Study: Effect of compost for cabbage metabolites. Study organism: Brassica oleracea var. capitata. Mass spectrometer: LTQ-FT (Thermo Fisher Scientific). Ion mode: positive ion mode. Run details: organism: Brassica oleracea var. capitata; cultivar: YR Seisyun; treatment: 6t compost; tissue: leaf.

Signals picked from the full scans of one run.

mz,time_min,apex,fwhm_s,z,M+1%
926.585,54.54,5.6e4,20,1,59
236.184,54.62,1.8e5,35,-,-
380.032,54.70,1.8e5,18,-,-
235.180,54.75,5.8e5,13,-,-
378.035,54.78,6.5e5,6,-,-
380.032,54.86,1.8e5,7,-,-
842.672,54.97,8.2e4,28,-,-
609.281,55.09,3.0e6,19,1,27
376.038,55.09,1.9e6,10,1,17
235.180,55.09,9.2e5,12,1,2
540.613,55.09,8.2e5,12,3,68
380.032,55.09,5.0e5,10,1,20
1101.699,55.09,4.8e5,19,1,65
308.000,55.09,3.2e5,10,1,22
810.374,55.09,1.5e5,24,2,89
378.026,55.09,1.4e5,10,1,14
304.641,55.09,1.1e5,15,-,-
625.276,55.09,9.7e4,22,1,24
818.414,55.09,9.4e4,24,2,80
551.854,55.09,8.0e4,9,-,-
188.019,55.09,7.0e4,10,1,18
311.994,55.09,6.7e4,10,-,-
641.271,55.09,5.6e4,13,-,-
378.018,55.09,4.9e4,8,-,-
810.416,55.11,1.1e6,20,2,89
810.399,55.14,1.7e5,20,2,89
1360.763,55.14,6.9e4,17,2,140
311.001,55.17,8.4e4,8,1,12
610.260,55.17,6.7e4,22,-,-
308.006,55.17,5.5e4,17,-,-
311.995,55.22,2.0e5,8,1,24
1114.555,55.22,5.3e4,17,2,138
309.991,55.24,8.1e4,15,1,14
377.041,55.24,7.1e4,6,-,-
811.401,55.24,6.5e4,22,-,-
308.001,55.27,1.0e6,15,1,14
235.180,55.27,5.5e5,7,-,-
311.001,55.27,1.5e5,10,-,-
235.183,55.27,7.5e4,6,-,-
376.038,55.42,9.7e4,6,-,-
